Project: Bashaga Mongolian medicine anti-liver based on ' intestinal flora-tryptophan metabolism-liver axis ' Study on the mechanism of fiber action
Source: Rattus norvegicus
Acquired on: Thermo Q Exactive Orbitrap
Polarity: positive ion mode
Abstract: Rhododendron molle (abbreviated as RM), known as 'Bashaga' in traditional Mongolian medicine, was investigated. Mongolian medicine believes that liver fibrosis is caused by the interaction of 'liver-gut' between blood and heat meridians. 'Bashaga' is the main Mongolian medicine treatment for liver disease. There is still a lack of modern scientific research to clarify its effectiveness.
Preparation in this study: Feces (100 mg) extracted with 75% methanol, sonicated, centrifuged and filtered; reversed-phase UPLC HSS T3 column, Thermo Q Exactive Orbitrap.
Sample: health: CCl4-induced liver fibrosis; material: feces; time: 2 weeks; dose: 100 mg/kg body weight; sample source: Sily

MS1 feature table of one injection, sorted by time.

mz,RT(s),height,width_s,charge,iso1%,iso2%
281.1132,171,3.6e5,17,-,-,-
340.1863,171,3.6e5,15,-,-,-
294.1811,171,3.4e5,21,-,-,-
326.1709,171,3.2e5,29,-,-,-
238.1186,171,3.0e5,17,-,-,-
243.0975,171,2.6e5,13,-,-,-
298.1396,171,2.5e5,21,-,-,-
330.1656,171,2.4e5,17,-,-,-
180.1020,174,2.3e6,11,-,-,-
160.0758,174,2.0e6,8,-,-,-
215.1391,174,1.9e6,13,-,-,-
148.0394,174,1.5e6,8,-,-,-
253.1546,174,1.1e6,23,-,-,-
132.0970,174,8.9e5,8,-,-,-
264.1341,174,7.4e5,19,-,-,-
239.1027,174,6.1e5,15,-,-,-
132.1063,174,5.3e5,8,-,-,-
228.1231,174,5.2e5,23,-,-,-
266.1386,174,4.8e5,23,-,-,-
284.1240,174,4.2e5,17,-,-,-
299.1242,174,4.1e5,25,-,-,-
193.0973,174,3.6e5,11,-,-,-
323.1600,174,3.6e5,34,-,-,-
274.1283,174,2.1e5,22,-,-,-
324.1806,176,2.3e6,8,1,15,-
254.1387,176,1.8e6,13,-,-,-
217.1547,176,1.6e6,13,-,-,-
251.1390,176,1.5e6,21,-,-,-
228.1343,176,1.3e6,15,-,-,-
280.1655,176,1.1e6,13,-,-,-
256.1178,176,9.1e5,21,-,-,-
154.0863,176,8.2e5,13,-,-,-
140.0343,176,4.2e5,15,-,-,-
278.1499,176,3.4e5,19,-,-,-
263.1027,176,3.1e5,21,-,-,-
369.1655,176,2.3e5,17,-,-,-
248.1140,178,2.1e6,13,-,-,-
281.1495,178,1.5e6,19,-,-,-
234.1237,178,9.4e5,10,-,-,-
311.1237,178,5.5e5,17,-,-,-
343.1864,178,5.4e5,25,-,-,-
181.1336,178,5.0e5,15,-,-,-
238.1437,178,4.9e5,15,-,-,-
272.1606,178,4.6e5,27,-,-,-
310.1760,178,4.5e5,25,-,-,-
204.1595,178,4.4e5,13,-,-,-
332.1814,178,3.7e5,17,-,-,-
279.1013,178,3.5e5,10,-,-,-
364.2227,178,3.0e5,15,-,-,-
149.0598,180,2.0e6,11,-,-,-
131.0493,180,1.6e6,8,-,-,-
260.1605,180,1.2e6,13,-,-,-
200.0918,180,1.0e6,10,-,-,-
219.1339,180,9.7e5,11,-,-,-
110.5219,180,8.3e5,13,-,-,-
279.1339,180,7.9e5,19,-,-,-
208.1333,180,7.5e5,15,-,-,-
199.1442,180,6.6e5,21,-,-,-
154.0500,180,6.0e5,10,-,-,-
360.2127,180,5.6e5,13,-,-,-
139.0755,180,5.0e5,25,-,-,-
350.1708,180,4.4e5,11,-,-,-
206.1176,180,4.4e5,13,-,-,-
214.1075,180,4.0e5,38,-,-,-
236.1030,180,4.0e5,19,-,-,-
180.0656,180,3.9e5,19,-,-,-
235.1076,180,3.8e5,17,-,-,-
107.0495,180,3.8e5,15,-,-,-
125.9865,180,3.7e5,45,-,-,-
221.0919,180,3.7e5,19,-,-,-
254.1497,180,3.7e5,23,-,-,-
112.0761,180,3.5e5,15,-,-,-
324.1553,180,3.3e5,13,-,-,-
315.1915,180,3.2e5,10,-,-,-
213.1597,180,3.0e5,38,-,-,-
131.9299,180,2.8e5,23,-,-,-
308.1603,180,2.7e5,21,-,-,-
166.9831,180,2.2e5,32,-,-,-
129.9791,180,1.8e5,11,-,-,-
227.9953,182,1.8e6,8,-,-,-
103.0547,182,1.4e6,8,-,-,-
242.1498,182,5.6e5,15,-,-,-
301.1756,182,5.4e5,23,-,-,-
355.1504,182,4.0e5,15,-,-,-
134.6048,182,3.9e5,8,-,-,-
220.1084,182,3.8e5,15,-,-,-
265.1546,184,1.6e6,23,-,-,-
233.1496,184,1.5e6,11,-,-,-
202.1074,184,1.5e6,13,-,-,-
250.2013,184,1.2e6,11,-,-,-
198.1126,184,1.1e6,21,-,-,-
189.1234,184,1.1e6,13,-,-,-
203.1391,184,9.6e5,13,-,-,-
148.1121,184,8.5e5,11,-,-,-
114.9645,184,7.7e5,96,-,-,-
184.0969,184,7.3e5,23,-,-,-
219.1129,184,6.4e5,13,-,-,-
314.2072,184,6.1e5,11,-,-,-
218.0925,184,6.0e5,11,-,-,-
267.1703,184,6.0e5,28,-,-,-
